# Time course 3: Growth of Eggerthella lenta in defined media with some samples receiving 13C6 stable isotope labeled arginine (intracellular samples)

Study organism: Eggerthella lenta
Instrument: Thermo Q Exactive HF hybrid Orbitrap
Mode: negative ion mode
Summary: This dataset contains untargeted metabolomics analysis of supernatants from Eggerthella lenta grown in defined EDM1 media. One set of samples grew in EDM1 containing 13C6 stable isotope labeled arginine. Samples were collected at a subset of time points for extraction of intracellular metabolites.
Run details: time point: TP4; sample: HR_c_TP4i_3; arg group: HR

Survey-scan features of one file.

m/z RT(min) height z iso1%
292.9431 9.23 7.8e4 - -
292.9043 9.23 7.3e4 - -
392.9049 9.23 7.2e4 - -
293.9283 9.23 6.5e4 - -
194.9633 9.23 5.8e4 - -
152.0023 9.23 5.1e4 - -
782.8095 9.23 4.2e4 - -
87.0088 9.23 4.0e4 - -
62.9639 9.23 2.4e4 - -
130.0509 9.24 1.6e5 - -
111.0201 9.24 1.5e5 - -
158.9254 9.24 1.4e5 - -
414.8464 9.24 8.2e4 - -
277.8615 9.24 3.3e4 - -
804.7909 9.24 3.1e4 - -
80.9633 9.26 5.2e4 - -
73.2314 9.27 1.1e5 - -
73.2327 9.27 7.7e4 - -
374.8387 9.27 4.6e4 - -
398.8869 9.27 2.5e4 - -
97.7274 9.27 2.3e4 - -
79.9670 9.27 2.3e4 - -
207.0512 9.27 2.1e4 - -
534.8060 9.27 1.9e4 - -
684.8322 9.27 7.9e4 - -
295.8720 9.27 3.9e4 - -
472.8154 9.27 2.9e4 - -
145.0700 9.27 2.9e4 - -
97.7257 9.27 2.6e4 - -
117.0215 9.27 2.4e4 - -
144.0455 9.27 2.2e4 - -
178.0510 9.27 2.2e4 - -
610.8009 9.28 8.8e4 - -
97.9739 9.28 7.0e4 - -
97.2390 9.28 5.0e4 - -
96.7012 9.28 4.3e4 - -
194.1823 9.28 2.5e4 - -
195.7155 9.28 2.3e4 - -
212.0195 9.28 2.0e4 - -
96.9759 9.30 8.8e4 - -
706.8144 9.30 5.3e4 - -
508.9947 9.30 3.3e4 - -
292.9543 9.30 1.8e4 - -
116.0718 9.31 1.5e5 - -
292.9392 9.31 5.6e4 - -
755.8016 9.31 3.0e4 - -
490.8820 9.31 2.6e4 - -
212.0808 9.31 2.4e4 - -
123.0089 9.32 1.6e4 - -
439.8179 9.33 2.0e4 - -
608.8373 9.34 1.1e5 - -
276.8520 9.34 4.1e4 - -
414.8868 9.34 2.2e4 - -
128.0619 9.34 1.7e4 - -
496.8639 9.34 1.6e4 - -
180.8828 9.34 1.4e4 - -
542.7975 9.35 8.4e4 - -
564.7791 9.35 2.7e4 - -
544.7979 9.35 2.6e4 - -
728.7963 9.35 2.6e4 - -
642.7750 9.35 2.4e4 - -
668.8176 9.35 1.8e4 - -
231.9387 9.35 1.6e4 - -
116.0372 9.35 1.3e4 - -
198.8934 9.36 1.3e5 - -
296.8203 9.36 1.0e5 1 26
179.8846 9.36 6.0e4 - -
392.8494 9.36 4.3e4 - -
357.8358 9.36 3.9e4 - -
446.8205 9.36 3.6e4 - -
243.8637 9.36 2.4e4 - -
98.9491 9.36 2.2e4 - -
98.9560 9.36 1.9e4 - -
662.7564 9.36 1.8e4 - -
337.8235 9.36 1.5e4 - -
213.0734 9.36 1.5e4 - -
116.0581 9.36 1.4e4 - -
434.8646 9.37 2.9e4 - -
238.8980 9.37 2.1e4 - -
348.8434 9.37 1.7e4 - -
143.0544 9.38 1.4e4 - -
237.8978 9.39 1.5e5 - -
210.9626 9.39 4.9e4 - -
216.8539 9.39 4.2e4 - -
134.8947 9.39 4.0e4 - -
161.9138 9.39 2.7e4 - -
571.0333 9.41 1.4e5 - -
252.0393 9.42 1.4e5 - -
186.9341 9.42 2.7e4 - -
88.9881 9.42 2.5e4 - -
231.9964 9.42 2.1e4 - -
179.8016 9.43 4.0e4 - -
178.4517 9.43 3.7e4 - -
118.9267 9.43 3.2e4 - -
105.0194 9.43 2.2e4 - -
190.8886 9.43 2.2e4 - -
93.0459 9.43 1.7e4 - -
105.9894 9.43 1.4e4 - -
225.1303 9.44 1.7e5 - -
585.3948 9.44 1.4e5 - -
135.0961 9.44 1.1e5 - -
353.2366 9.44 1.1e5 - -
539.3889 9.44 8.3e4 - -
399.2423 9.44 6.4e4 - -
177.1180 9.44 5.8e4 - -
636.3627 9.44 4.7e4 - -
358.2537 9.44 4.7e4 - -
276.0982 9.44 4.4e4 - -
242.1206 9.44 4.3e4 - -
156.0780 9.44 2.8e4 - -
404.2591 9.44 2.5e4 - -
381.2389 9.44 2.3e4 - -
161.0457 9.44 2.1e4 - -
140.9861 9.44 1.6e4 - -
219.1102 9.44 1.5e4 - -
325.0552 9.44 1.5e4 - -
194.0827 9.44 1.4e4 - -
74.0248 9.44 1.3e4 - -
631.3464 9.45 1.2e5 - -
271.0816 9.45 9.3e4 - -
247.1122 9.45 8.6e4 - -
451.2140 9.45 6.7e4 - -
735.3435 9.45 5.3e4 - -
579.3743 9.45 4.8e4 - -
174.1016 9.45 4.3e4 - -
217.0580 9.45 3.5e4 - -
833.3201 9.45 2.7e4 - -
129.9365 9.45 2.5e4 - -
456.2308 9.45 2.4e4 - -
278.0986 9.45 1.7e4 - -
159.0665 9.45 1.5e4 - -
188.8880 9.45 1.3e4 - -
90.9879 9.46 5.7e4 - -
299.0836 9.46 5.5e4 - -
98.9740 9.46 5.5e4 - -
549.1910 9.46 5.3e4 - -
137.0357 9.46 3.2e4 - -
554.2079 9.46 3.1e4 - -
729.3233 9.46 2.6e4 - -
126.0309 9.46 1.9e4 - -
193.0702 9.46 1.8e4 - -
212.0172 9.46 1.5e4 - -
479.2158 9.46 1.5e4 - -
85.0044 9.46 1.5e4 - -
647.1675 9.48 1.6e4 - -
377.0267 9.48 1.3e4 - -
115.8973 9.48 1.3e4 - -
118.0510 9.49 1.8e5 - -
653.1883 9.49 9.2e4 - -
375.0788 9.50 1.8e5 - -
91.0195 9.50 5.6e4 - -
362.8758 9.50 5.0e4 1 27
194.9005 9.50 4.7e4 - -
751.1654 9.50 4.2e4 - -
231.9964 9.50 3.2e4 - -
577.1931 9.50 2.8e4 - -
369.0585 9.50 2.3e4 - -
231.9183 9.50 1.9e4 - -
675.1702 9.50 1.7e4 - -
340.0973 9.50 1.7e4 - -
773.1478 9.50 1.5e4 - -
130.0510 9.51 1.7e5 - -
197.8951 9.51 8.4e4 - -
210.9626 9.51 6.4e4 - -
248.9220 9.51 5.4e4 - -
237.8978 9.51 5.0e4 - -
495.0381 9.51 4.7e4 - -
593.0154 9.51 4.5e4 - -
467.0357 9.51 2.5e4 - -
231.8651 9.51 2.5e4 - -
669.0111 9.51 2.3e4 - -
231.9455 9.51 1.8e4 - -
526.9753 9.51 1.5e4 - -
472.0530 9.51 1.3e4 - -
179.8921 9.51 1.3e4 - -
571.0331 9.53 8.4e4 - -
397.0608 9.53 5.4e4 - -
134.8947 9.53 3.9e4 - -
161.9137 9.53 3.7e4 - -
191.0198 9.53 3.7e4 - -
88.9881 9.53 2.4e4 - -
143.9520 9.53 1.3e4 - -
96.9766 9.53 1.3e4 - -
712.9740 9.53 1.3e4 - -
194.9970 9.54 2.6e4 - -
690.9923 9.54 2.2e4 - -
243.0753 9.54 1.6e4 - -
116.9209 9.56 9.4e4 - -
294.9279 9.56 1.5e4 - -
132.0303 9.57 3.7e4 - -
132.9463 9.57 3.7e4 - -
219.0220 9.57 1.7e4 - -
343.9954 9.57 1.3e4 - -
254.9136 9.57 1.3e4 - -
135.0299 9.58 9.2e4 - -
131.0826 9.58 8.8e4 - -
234.0765 9.58 6.8e4 - -
165.0405 9.58 4.8e4 - -
510.8599 9.58 4.5e4 - -
96.9666 9.58 4.4e4 - -
390.9009 9.58 4.1e4 - -
236.0247 9.58 3.9e4 - -
135.0961 9.58 3.8e4 - -
318.0164 9.58 3.4e4 - -
334.0015 9.58 3.4e4 - -
145.0983 9.58 2.9e4 - -
180.1086 9.58 2.9e4 - -
293.1764 9.58 2.0e4 - -
466.8023 9.58 1.8e4 - -
427.1031 9.58 1.7e4 - -
375.1317 9.58 1.6e4 - -
134.9434 9.58 1.6e4 - -
118.0510 9.60 1.8e5 - -
102.0197 9.60 1.3e5 - -
96.9529 9.60 1.0e5 - -
114.9341 9.60 7.7e4 - -
336.8877 9.60 7.0e4 - -
198.9180 9.60 5.9e4 - -
284.9161 9.60 5.8e4 - -
434.8649 9.60 5.6e4 - -
118.9269 9.60 4.9e4 - -
444.8202 9.60 4.7e4 - -
387.9735 9.60 4.7e4 - -
282.0299 9.60 3.9e4 - -
196.9509 9.60 3.2e4 - -
385.9729 9.60 2.9e4 - -
133.0143 9.60 2.5e4 - -
147.0300 9.60 1.8e4 - -
542.7972 9.60 1.7e4 - -
85.0044 9.60 1.6e4 - -
389.9689 9.60 1.5e4 - -
128.0094 9.60 1.3e4 - -
117.9287 9.61 1.9e5 1 8
532.8422 9.61 4.4e4 - -
346.8431 9.61 4.1e4 - -
232.9446 9.61 2.7e4 - -
231.8690 9.61 2.0e4 - -
564.7794 9.61 1.9e4 - -
630.8191 9.61 1.6e4 - -
507.9322 9.61 1.6e4 - -
554.8238 9.61 1.5e4 - -
90.9336 9.62 3.4e4 - -
171.9106 9.62 2.0e4 - -
280.0433 9.65 3.9e4 - -
485.9505 9.65 2.9e4 - -
284.0303 9.65 2.8e4 - -
92.9291 9.65 2.8e4 - -
336.0019 9.65 2.1e4 - -
605.9098 9.65 1.8e4 - -
192.9290 9.66 1.3e5 - -
194.9245 9.66 4.6e4 - -
148.9189 9.66 4.2e4 - -
61.9970 9.66 3.0e4 - -
174.9470 9.66 1.9e4 - -
194.9959 9.66 1.5e4 - -
156.9005 9.66 1.4e4 - -
90.9337 9.69 6.3e4 - -
446.8207 9.69 4.3e4 - -
296.8718 9.69 4.1e4 - -
348.8435 9.69 3.4e4 - -
154.9051 9.69 3.2e4 - -
116.9307 9.69 2.0e4 - -
250.8665 9.69 1.6e4 - -
146.9236 9.70 1.1e5 - -
198.8944 9.70 5.9e4 - -
200.8904 9.70 2.0e4 - -
148.9391 9.70 1.7e4 - -
544.7980 9.70 1.4e4 - -
448.8160 9.70 1.3e4 - -
298.8673 9.70 1.3e4 - -
277.8694 9.70 1.2e4 - -
113.9263 9.71 5.4e4 - -
116.9514 9.71 2.2e4 - -
318.8538 9.71 2.0e4 - -
370.8256 9.71 1.9e4 - -
212.1310 9.71 1.4e4 - -
198.8994 9.71 1.3e4 - -
116.9210 9.72 1.3e5 - -
357.0437 9.72 2.3e4 - -
566.7797 9.72 1.6e4 - -
130.0510 9.75 1.6e5 - -
197.8951 9.75 1.2e5 - -
113.0072 9.75 1.3e4 - -
178.8844 9.76 9.6e4 - -
237.8978 9.76 6.9e4 - -
194.9006 9.76 5.7e4 - -
210.9627 9.76 5.7e4 - -
215.8690 9.76 2.9e4 - -
259.8587 9.76 2.4e4 - -
195.9060 9.76 1.9e4 - -
257.0459 9.77 2.6e4 - -
355.0230 9.77 1.5e4 - -
468.8028 9.79 1.8e4 - -
436.8130 9.80 1.3e4 - -
112.9373 9.81 4.2e4 - -
456.8471 9.81 1.8e4 - -
296.8203 9.82 5.9e4 1 23
181.9474 9.82 5.4e4 - -
96.9718 9.82 5.4e4 - -
294.8717 9.82 5.2e4 - -
96.9879 9.82 4.4e4 - -
132.8679 9.82 3.4e4 - -
266.8824 9.82 2.4e4 - -
414.8312 9.82 2.1e4 - -
91.0084 9.82 1.5e4 - -
299.9193 9.82 1.3e4 - -
134.8652 9.84 2.5e4 - -
368.8252 9.84 1.7e4 - -
154.9283 9.84 1.4e4 - -
404.8752 9.84 1.4e4 - -
586.7609 9.84 1.3e4 - -
118.0510 9.85 1.6e5 - -
130.0510 9.85 1.5e5 - -
111.0201 9.85 1.4e5 - -
146.9660 9.85 1.0e5 - -
179.8922 9.85 5.0e4 - -
316.8538 9.85 4.7e4 - -
264.8823 9.85 2.4e4 - -
214.8596 9.85 1.3e4 - -
161.9137 9.86 1.4e5 - -
194.9060 9.86 1.1e5 - -
248.9221 9.86 9.1e4 - -
162.9139 9.86 1.9e4 - -
115.8975 9.86 1.9e4 - -
116.9963 9.86 1.8e4 - -
254.9266 9.86 1.3e4 - -
652.8008 9.86 1.3e4 - -
148.0439 9.89 4.3e4 - -
607.0787 9.89 3.5e4 1 60
606.0756 9.89 2.9e4 - -
120.0124 9.90 1.4e5 - -
260.9987 9.90 1.3e5 - -
358.9761 9.90 1.2e5 - -
338.9421 9.90 1.0e5 - -
456.9534 9.90 6.7e4 - -
434.9710 9.90 5.1e4 - -
203.9429 9.90 4.3e4 - -
121.0295 9.90 4.1e4 - -
242.0269 9.90 3.6e4 - -
554.9298 9.90 3.3e4 - -
151.9845 9.90 3.1e4 - -
390.9135 9.90 2.6e4 - -
380.9581 9.90 2.1e4 - -
340.9411 9.90 1.8e4 - -
488.8909 9.90 1.6e4 - -
149.0092 9.90 1.5e4 - -
231.9926 9.90 1.4e4 - -
595.0365 9.92 4.9e4 - -
358.9649 9.92 3.2e4 - -
338.9799 9.92 2.8e4 - -
101.9338 9.94 9.1e4 - -
233.9301 9.94 8.0e4 - -
79.9574 9.94 3.8e4 - -
160.9356 9.94 3.6e4 - -
118.9242 9.94 2.3e4 - -
102.9320 9.94 2.1e4 - -
203.9370 9.94 1.5e4 - -
292.9143 9.94 1.3e4 - -
237.8883 9.95 1.9e5 - -
260.8396 9.95 1.7e5 - -
179.8826 9.95 1.4e5 - -
134.8947 9.95 1.2e5 - -
216.8539 9.95 1.1e5 - -
195.9270 9.95 1.1e5 - -
261.8357 9.95 1.1e5 - -
294.8624 9.95 1.1e5 1 14
97.9595 9.95 9.6e4 - -
276.8423 9.95 9.3e4 - -
176.9170 9.95 8.1e4 - -
197.8856 9.95 7.8e4 - -
188.9417 9.95 6.2e4 1 15
314.8773 9.95 5.6e4 - -
314.8865 9.95 4.5e4 - -
336.8589 9.95 4.3e4 - -
136.8917 9.95 4.3e4 - -
98.9393 9.95 4.2e4 - -
218.9053 9.95 4.1e4 - -
186.9341 9.95 3.8e4 - -
251.9040 9.95 3.5e4 - -
185.9475 9.95 3.5e4 - -
215.8690 9.95 3.4e4 - -
390.8707 9.95 3.2e4 - -
276.8517 9.95 2.8e4 - -
336.8686 9.95 2.7e4 - -
61.9793 9.95 2.6e4 - -
251.8676 9.95 2.4e4 - -
174.9374 9.95 2.4e4 - -
164.9477 9.95 2.1e4 - -
162.9139 9.95 1.9e4 - -
193.8984 9.95 1.9e4 - -
212.0200 9.95 1.5e4 - -
180.8828 9.95 1.4e4 - -
112.9639 9.95 1.4e4 - -
143.9521 9.95 1.4e4 - -
145.9269 9.95 1.3e4 - -
229.9374 9.96 1.5e5 1 11
189.9318 9.96 2.8e4 - -
157.9313 9.96 2.3e4 - -
142.9442 9.96 1.9e4 - -
212.0799 9.96 1.8e4 - -
